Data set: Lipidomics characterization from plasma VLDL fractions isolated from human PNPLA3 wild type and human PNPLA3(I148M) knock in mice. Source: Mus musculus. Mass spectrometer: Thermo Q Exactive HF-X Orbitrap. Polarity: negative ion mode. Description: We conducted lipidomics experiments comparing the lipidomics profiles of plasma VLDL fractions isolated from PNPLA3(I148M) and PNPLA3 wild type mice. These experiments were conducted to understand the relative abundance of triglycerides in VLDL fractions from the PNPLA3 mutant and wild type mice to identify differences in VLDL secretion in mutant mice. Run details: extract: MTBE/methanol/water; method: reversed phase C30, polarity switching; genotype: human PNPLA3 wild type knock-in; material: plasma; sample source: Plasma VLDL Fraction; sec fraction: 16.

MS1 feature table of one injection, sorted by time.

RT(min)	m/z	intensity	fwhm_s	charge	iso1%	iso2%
24.80	237.0875	9.4e4	24	-	-	-
24.80	496.4826	8.2e4	8	-	-	-
24.82	244.1066	1.3e5	45	-	-	-
24.82	471.4045	1.2e5	81	-	-	-
24.82	384.0837	1.1e5	6	-	-	-
24.82	852.9642	1.0e5	16	-	-	-
24.82	255.1098	9.4e4	10	-	-	-
24.82	315.1427	8.1e4	5	-	-	-
24.82	625.5776	7.0e4	5	-	-	-
24.83	484.9549	1.3e5	30	-	-	-
24.83	385.9392	1.0e5	19	-	-	-
24.83	719.5874	9.2e4	23	-	-	-
24.83	221.1541	8.4e4	16	-	-	-
24.83	323.0360	7.9e4	18	-	-	-
24.83	208.0492	7.3e4	9	-	-	-
24.83	399.1497	6.7e4	16	-	-	-
24.83	508.8939	6.2e4	6	-	-	-
24.84	510.8821	1.3e5	39	-	-	-
24.84	286.1162	8.6e4	12	-	-	-
24.84	551.5415	8.2e4	21	-	-	-
24.84	341.1581	6.5e4	6	-	-	-
24.86	840.9457	1.1e5	24	-	-	-
24.86	514.9217	1.1e5	10	-	-	-
24.86	248.7300	1.0e5	8	-	-	-
24.86	456.8983	1.0e5	12	-	-	-
24.86	482.4664	8.9e4	13	-	-	-
24.86	219.1093	7.7e4	8	-	-	-
24.87	793.6302	1.4e5	25	-	-	-
24.87	529.4732	7.0e4	6	-	-	-
24.89	594.9637	1.2e5	54	-	-	-
24.89	606.8492	1.1e5	25	-	-	-
24.89	390.8705	7.0e4	7	-	-	-
24.90	294.9535	1.2e5	24	-	-	-
24.90	250.1591	1.1e5	41	-	-	-
24.90	471.1464	7.4e4	7	-	-	-
24.92	372.1265	7.3e4	13	-	-	-
24.93	229.0502	1.1e5	12	-	-	-
24.93	257.1254	1.0e5	41	-	-	-
24.95	724.6905	1.1e5	9	-	-	-
24.95	383.3537	6.1e4	18	-	-	-
24.96	656.9487	8.8e4	17	-	-	-
24.98	250.9643	1.1e5	14	-	-	-
24.98	572.8874	8.6e4	7	-	-	-
24.98	255.1097	5.9e4	5	-	-	-
24.99	702.5886	9.8e4	16	-	-	-
24.99	542.4866	9.7e4	7	-	-	-
24.99	779.7491	9.2e4	5	-	-	-
25.00	262.9894	1.2e5	4	-	-	-
25.00	622.8619	9.3e4	8	-	-	-
25.00	304.1265	9.3e4	10	-	-	-
25.00	290.1108	8.2e4	10	-	-	-
25.00	588.8355	7.3e4	9	-	-	-
25.00	355.1239	6.3e4	4	-	-	-
25.02	724.8743	1.0e5	14	-	-	-
25.02	510.4979	9.6e4	11	-	-	-
25.02	496.4819	6.6e4	13	-	-	-
25.03	248.8290	1.4e5	20	-	-	-
25.03	243.0604	1.2e5	63	-	-	-
25.03	565.5573	7.9e4	6	-	-	-
25.05	411.3849	1.4e5	51	-	-	-
25.05	236.1056	1.3e5	29	-	-	-
25.05	213.0990	9.4e4	22	-	-	-
25.05	246.1211	7.9e4	9	-	-	-
25.06	248.7303	1.3e5	20	-	-	-
25.06	292.0904	1.1e5	24	-	-	-
25.06	375.1640	9.9e4	39	-	-	-
25.06	344.0908	9.4e4	23	-	-	-
25.08	300.0815	1.1e5	54	-	-	-
25.08	807.7801	9.8e4	8	-	-	-
25.08	584.8405	6.9e4	6	-	-	-
25.09	456.8978	8.3e4	19	-	-	-
25.09	618.8681	7.5e4	14	-	-	-
25.11	429.1361	6.3e4	9	-	-	-
25.11	522.9105	5.9e4	4	-	-	-
25.12	468.4507	9.8e4	10	-	-	-
25.14	428.1015	1.2e5	72	-	-	-
25.14	267.0105	7.9e4	13	-	-	-
25.14	221.1543	6.2e4	4	-	-	-
25.15	696.6586	9.9e4	16	-	-	-
25.15	286.1159	9.1e4	18	-	-	-
25.15	384.0838	7.2e4	5	-	-	-
25.15	365.1350	6.7e4	21	-	-	-
25.17	620.8642	1.1e5	32	-	-	-
25.17	247.0940	1.1e5	29	-	-	-
25.17	625.5777	8.2e4	9	-	-	-
25.18	273.1206	1.4e5	114	-	-	-
25.18	756.9456	1.0e5	25	-	-	-
25.18	400.1089	8.6e4	11	-	-	-
25.18	719.5872	7.3e4	11	-	-	-
25.19	262.0750	1.5e5	24	-	-	-
25.19	358.0862	9.3e4	6	-	-	-
25.19	556.8714	8.0e4	8	-	-	-
25.21	557.5039	5.6e4	5	-	-	-
25.22	249.0232	1.3e5	44	-	-	-
25.22	713.6212	1.0e5	10	-	-	-
25.22	490.9624	9.0e4	8	-	-	-
25.22	269.1401	8.9e4	9	-	-	-
25.22	570.8906	8.9e4	39	-	-	-
25.22	313.0464	8.2e4	11	-	-	-
25.24	578.8697	7.6e4	13	-	-	-
25.24	508.8938	7.2e4	14	-	-	-
25.24	466.9445	6.2e4	4	-	-	-
25.25	751.7176	1.2e5	30	-	-	-
25.25	248.8303	1.2e5	13	-	-	-
25.25	586.9032	1.0e5	13	-	-	-
25.27	255.1099	9.9e4	17	-	-	-
25.28	341.1081	8.2e4	10	-	-	-
25.30	278.1109	1.5e5	32	-	-	-
25.30	314.1089	1.2e5	26	-	-	-
25.30	417.1744	9.4e4	5	-	-	-
25.30	361.1487	7.4e4	9	-	-	-
25.31	253.0890	1.4e5	12	-	-	-
25.31	275.1367	1.3e5	11	-	-	-
25.31	304.1267	1.1e5	18	-	-	-
25.31	327.0927	8.4e4	11	-	-	-
25.31	300.1317	7.9e4	16	-	-	-
25.31	355.1242	7.1e4	10	-	-	-
25.33	200.9191	1.3e5	18	-	-	-
25.33	425.1411	1.3e5	7	-	-	-
25.33	229.9159	1.3e5	15	-	-	-
25.33	381.1509	1.2e5	18	-	-	-
25.33	345.1032	1.1e5	8	-	-	-
25.33	245.1255	1.0e5	4	-	-	-
25.33	313.1136	9.5e4	4	-	-	-
25.33	268.9075	9.5e4	6	-	-	-
25.33	375.0981	9.4e4	4	-	-	-
25.33	208.0725	8.7e4	26	-	-	-
25.33	262.1172	8.6e4	7	-	-	-
25.34	344.1190	1.9e5	6	-	-	-
25.34	311.0975	1.8e5	4	-	-	-
25.34	333.1534	1.7e5	7	-	-	-
25.34	345.1533	1.3e5	6	-	-	-
25.34	385.1469	1.2e5	15	-	-	-
25.34	257.1254	1.2e5	13	-	-	-
25.34	363.0040	1.1e5	5	-	-	-
25.34	402.8850	1.0e5	10	-	-	-
25.34	246.1211	1.0e5	13	-	-	-
25.34	202.9179	9.6e4	16	-	-	-
25.34	399.9601	9.6e4	10	-	-	-
25.34	604.8728	8.6e4	6	-	-	-
25.34	521.9141	8.5e4	6	-	-	-
25.34	250.9644	7.3e4	11	-	-	-
25.34	357.1898	6.4e4	6	-	-	-
25.34	279.1214	6.3e4	8	-	-	-
25.34	355.1371	6.2e4	12	-	-	-
25.36	356.1194	2.1e5	8	-	-	-
25.36	272.1370	2.0e5	7	-	-	-
25.36	315.1426	1.9e5	11	-	-	-
25.36	724.8743	1.9e5	6	-	-	-
25.36	332.9225	1.8e5	6	-	-	-
25.36	258.1211	1.6e5	9	-	-	-
25.36	792.8613	1.6e5	7	-	-	-
25.36	536.8849	1.5e5	5	-	-	-
25.36	295.0161	1.5e5	7	-	-	-
25.36	373.1845	1.4e5	6	-	-	-
25.36	385.9394	1.3e5	5	-	-	-
25.36	363.8765	1.3e5	11	-	-	-
25.36	507.8766	1.2e5	8	-	-	-
25.36	566.9034	1.2e5	4	-	-	-
25.36	334.8979	1.2e5	7	-	-	-
25.36	413.1410	1.2e5	8	-	-	-
25.36	582.8807	1.2e5	6	-	-	-
25.36	373.1478	1.1e5	11	-	-	-
25.36	318.1420	1.1e5	9	-	-	-
25.36	301.1634	1.1e5	5	-	-	-
25.36	287.1477	1.1e5	7	-	-	-
25.36	860.8488	1.0e5	4	-	-	-
25.36	285.9674	1.0e5	9	-	-	-
25.36	327.1790	1.0e5	4	-	-	-
25.36	213.0991	9.9e4	8	-	-	-
25.36	227.1150	9.4e4	7	-	-	-
25.36	401.1417	9.1e4	11	-	-	-
25.36	216.1122	9.0e4	4	-	-	-
25.36	421.9429	8.5e4	9	-	-	-
25.36	435.8945	8.4e4	16	-	-	-
25.36	288.1316	8.3e4	4	-	-	-
25.36	328.9041	8.3e4	7	-	-	-
25.36	219.1094	8.2e4	10	-	-	-
25.36	321.1322	7.9e4	5	-	-	-
25.36	399.1624	7.8e4	4	-	-	-
25.36	229.1308	7.5e4	9	-	-	-
25.36	315.0824	7.4e4	9	-	-	-
25.36	412.8527	7.4e4	4	-	-	-
25.36	356.1690	7.3e4	5	-	-	-
25.36	315.1320	6.7e4	5	-	-	-
25.36	650.8684	6.7e4	5	-	-	-
25.37	514.8934	2.0e5	5	-	-	-
25.37	400.9095	1.9e5	5	-	-	-
25.37	498.9166	1.8e5	5	-	-	-
25.37	296.1354	1.7e5	5	-	-	-
25.37	397.1460	1.7e5	8	-	-	-
25.37	390.8709	1.6e5	11	-	-	-
25.37	259.1051	1.6e5	7	-	-	-
25.37	327.1427	1.6e5	8	-	-	-
25.37	439.1560	1.6e5	6	-	-	-
25.37	411.1617	1.6e5	9	-	-	-
25.37	457.2171	1.5e5	6	-	-	-
25.37	385.1847	1.4e5	5	-	-	-
25.37	325.1635	1.4e5	5	-	-	-
25.37	441.1718	1.3e5	6	-	-	-
25.37	468.8973	1.3e5	7	-	-	-
25.37	249.0100	1.3e5	7	-	-	-
25.37	355.1743	1.2e5	7	-	-	-
25.37	441.1359	1.2e5	11	-	-	-
25.37	266.9105	1.2e5	10	-	-	-
25.37	383.1688	1.1e5	6	-	-	-
25.37	379.1506	1.1e5	10	-	-	-
25.37	401.1793	1.1e5	4	-	-	-
25.37	473.2120	1.0e5	4	-	-	-
25.37	484.1777	9.5e4	3	-	-	-
25.37	398.1800	9.1e4	4	-	-	-
25.37	339.1793	9.1e4	5	-	-	-
25.37	370.1847	8.5e4	5	-	-	-
25.37	336.9423	8.5e4	6	-	-	-
25.37	276.1314	8.5e4	6	-	-	-
25.37	634.8911	7.6e4	4	-	-	-
25.37	425.1911	6.7e4	6	-	-	-
25.37	301.1527	6.6e4	4	-	-	-
25.37	428.1901	5.7e4	4	-	-	-
25.38	341.1584	2.0e5	9	-	-	-
25.38	387.1639	1.6e5	7	-	-	-
25.38	386.1796	1.5e5	5	-	-	-
25.38	487.2281	1.3e5	4	-	-	-
25.38	439.2064	1.3e5	7	-	-	-
25.38	270.1210	1.1e5	8	-	-	-
25.38	443.2018	1.1e5	7	-	-	-
25.38	427.2063	1.1e5	6	-	-	-
25.38	361.1846	1.1e5	7	-	-	-
25.38	471.2326	1.1e5	6	-	-	-
25.38	273.0846	1.1e5	8	-	-	-
25.38	441.2220	1.1e5	6	-	-	-
25.38	416.1904	9.5e4	4	-	-	-
25.38	213.0492	9.3e4	4	-	-	-
25.38	453.2221	7.7e4	4	-	-	-
25.38	368.1691	7.5e4	7	-	-	-
25.38	323.1475	7.3e4	4	-	-	-
25.38	311.1478	7.0e4	5	-	-	-
25.40	248.9406	2.0e5	24	-	-	-
25.40	367.9070	1.9e5	8	-	-	-
25.40	227.9003	7.8e4	8	-	-	-
25.40	236.1139	7.6e4	4	-	-	-
25.40	384.1641	7.1e4	5	-	-	-
25.40	248.8303	7.0e4	15	-	-	-
25.41	429.1724	1.6e5	11	-	-	-
25.41	276.9734	1.5e5	7	-	-	-
25.41	317.9657	1.2e5	29	-	-	-
25.41	272.9594	1.2e5	11	-	-	-
25.41	260.9163	9.9e4	5	-	-	-
25.41	315.1787	7.2e4	5	-	-	-
25.43	288.9367	1.9e5	7	-	-	-
25.43	301.8890	1.3e5	14	-	-	-
25.43	285.9091	9.7e4	13	-	-	-
25.43	245.0890	8.6e4	11	-	-	-
25.44	232.9316	1.7e5	8	-	-	-
25.44	250.9809	1.4e5	12	-	-	-
25.44	303.8869	1.1e5	9	-	-	-
25.44	230.0414	6.0e4	6	-	-	-
25.46	348.8701	1.7e5	3	-	-	-
25.46	259.9361	1.4e5	12	-	-	-
25.46	239.9495	1.2e5	3	-	-	-
25.47	317.0968	8.1e4	11	-	-	-
25.47	403.0932	6.3e4	13	-	-	-
25.49	248.9973	1.4e5	24	-	-	-
25.50	288.1401	6.1e4	8	-	-	-
25.53	248.9448	1.7e5	14	-	-	-
25.53	301.5259	5.1e4	10	-	-	-
25.55	248.9930	2.0e5	6	-	-	-
25.55	217.8653	1.8e5	10	-	-	-
25.55	207.8366	1.5e5	3	-	-	-
25.55	224.8085	1.0e5	23	-	-	-
25.55	229.9373	1.0e5	25	-	-	-
25.55	237.9306	6.9e4	18	-	-	-
25.55	511.7928	6.7e4	5	-	-	-
25.55	231.0484	4.1e4	14	-	-	-
25.56	248.7297	5.2e4	10	-	-	-
25.57	469.7814	1.4e5	5	-	-	-
25.57	500.7850	1.1e5	5	-	-	-
25.59	230.0412	4.3e4	123	-	-	-
25.61	288.1401	4.9e4	7	-	-	-
25.61	290.1195	4.6e4	7	-	-	-
25.61	745.6120	4.1e4	17	-	-	-
25.62	212.9106	1.4e5	21	-	-	-
25.62	249.0100	7.5e4	8	-	-	-
25.68	233.1256	1.3e5	29	-	-	-
25.68	249.9640	5.8e4	31	-	-	-
25.71	301.1636	5.3e4	14	-	-	-
25.71	226.9178	4.9e4	24	-	-	-
25.77	205.8393	2.0e5	7	-	-	-
25.77	232.9315	2.0e5	4	-	-	-
25.77	207.8366	1.9e5	7	-	-	-
25.77	390.8711	1.6e5	4	-	-	-
25.77	229.9374	1.2e5	5	-	-	-
25.77	273.0343	1.0e5	6	-	-	-
25.77	222.8782	9.3e4	24	-	-	-
25.77	365.8845	8.5e4	19	-	-	-
25.77	220.8775	8.1e4	9	-	-	-
25.77	275.8796	6.3e4	7	-	-	-
25.77	219.8783	5.6e4	16	-	-	-
25.77	216.8795	5.1e4	23	-	-	-
25.77	322.8871	4.9e4	7	-	-	-
25.79	203.0600	1.2e5	32	-	-	-
25.80	576.8640	4.3e4	44	-	-	-
25.82	434.8723	8.9e4	26	-	-	-
25.82	248.8275	4.5e4	16	-	-	-
25.86	440.8895	1.3e5	27	-	-	-
25.86	502.8603	7.6e4	23	-	-	-
25.86	638.8350	5.4e4	17	-	-	-
25.88	272.8990	6.0e4	38	-	-	-
25.89	570.8474	6.8e4	23	-	-	-
25.89	544.8480	4.4e4	26	-	-	-
25.91	372.9017	1.7e5	27	-	-	-
25.91	508.8765	6.8e4	35	-	-	-
25.94	248.9447	1.2e5	19	-	-	-
25.94	250.1592	4.0e4	12	-	-	-
25.97	215.8682	1.9e5	5	-	-	-
25.97	352.8542	1.5e5	4	-	-	-
25.97	273.0340	1.2e5	5	-	-	-
25.97	469.7816	7.1e4	5	-	-	-
25.97	239.9499	6.5e4	5	-	-	-
25.97	227.8941	6.1e4	5	-	-	-
25.97	207.8365	5.7e4	4	-	-	-
25.97	348.8594	4.4e4	5	-	-	-
26.01	363.8767	4.9e4	11	-	-	-
26.12	248.9931	1.3e5	31	-	-	-
26.19	248.9451	9.1e4	10	-	-	-
26.19	325.9559	4.4e4	38	-	-	-
26.21	303.9137	1.1e5	5	-	-	-
26.21	236.9295	9.2e4	47	-	-	-
26.21	390.8710	8.3e4	5	-	-	-
26.21	209.9267	6.7e4	11	-	-	-
26.21	299.9191	6.0e4	8	-	-	-
26.24	243.0603	4.4e4	78	-	-	-
26.25	319.8898	5.0e4	9	-	-	-
26.28	249.0058	1.1e5	10	-	-	-
26.28	248.9494	8.5e4	24	-	-	-
26.31	514.8937	4.5e4	68	-	-	-
26.33	249.0025	9.0e4	9	-	-	-
26.36	299.9192	4.2e4	14	-	-	-
26.42	225.8970	9.1e4	5	-	-	-
26.42	231.0485	4.1e4	58	-	-	-
26.42	245.9891	3.9e4	15	-	-	-
26.47	224.8084	5.4e4	45	-	-	-
26.52	249.0037	1.0e5	5	-	-	-
26.52	273.0342	6.5e4	11	-	-	-
26.52	352.8542	6.4e4	12	-	-	-
26.52	303.9140	4.6e4	25	-	-	-
26.52	248.8503	4.6e4	35	-	-	-
26.53	249.0419	1.8e5	19	-	-	-
26.59	248.9050	1.7e5	16	-	-	-
26.65	202.9179	1.4e5	76	-	-	-
26.67	200.9191	1.6e5	91	-	-	-
26.70	224.8110	5.0e4	6	-	-	-
26.76	249.0063	9.5e4	14	-	-	-
26.81	249.0493	1.8e5	7	-	-	-
26.82	334.8978	4.1e4	25	-	-	-
26.84	236.9291	5.3e4	7	-	-	-
26.88	266.9102	5.9e4	18	-	-	-
26.90	256.8811	3.8e4	27	-	-	-
26.91	331.9731	4.0e4	35	-	-	-
26.94	248.8974	2.0e5	16	-	-	-
26.94	248.9400	1.0e5	12	-	-	-
26.94	249.0023	9.2e4	9	-	-	-
26.94	249.0100	5.5e4	8	-	-	-
26.94	212.9647	5.3e4	60	-	-	-
26.96	225.8971	8.4e4	5	-	-	-
26.97	236.9292	5.8e4	14	-	-	-
27.00	239.0672	3.9e4	52	-	-	-
27.02	224.8091	5.9e4	13	-	-	-
27.02	346.9974	4.1e4	29	-	-	-
27.02	246.8526	4.0e4	23	-	-	-
27.03	248.9449	8.6e4	9	-	-	-
27.05	249.0055	9.7e4	10	-	-	-
27.14	253.0827	4.0e4	26	-	-	-
27.17	236.1056	4.7e4	20	-	-	-
27.20	239.0672	3.8e4	15	-	-	-
27.23	248.8288	3.8e4	55	-	-	-
27.26	248.8266	4.2e4	8	-	-	-
27.27	248.9931	1.6e5	7	-	-	-
27.27	249.0020	1.2e5	18	-	-	-
27.27	392.8198	4.1e4	7	-	-	-
27.29	331.9729	4.5e4	32	-	-	-
27.32	249.9640	5.0e4	55	-	-	-
27.35	346.9972	4.6e4	21	-	-	-
27.35	279.0098	4.3e4	7	-	-	-
27.36	440.8894	4.0e4	10	-	-	-
27.39	248.9973	9.0e4	13	-	-	-
27.42	348.8575	4.3e4	6	-	-	-
27.42	229.9977	4.0e4	43	-	-	-
27.45	248.9374	7.0e4	13	-	-	-
27.45	356.8884	4.4e4	26	-	-	-
27.48	250.1592	4.1e4	17	-	-	-
27.52	225.7955	4.4e4	52	-	-	-
27.52	248.7300	4.3e4	6	-	-	-
27.53	343.9952	4.6e4	21	-	-	-
27.55	243.0603	3.8e4	17	-	-	-
27.58	246.8527	5.0e4	7	-	-	-
27.59	225.8972	7.6e4	7	-	-	-
27.59	393.9436	4.5e4	6	-	-	-
27.59	245.9890	4.0e4	12	-	-	-
27.64	426.8863	4.9e4	7	-	-	-
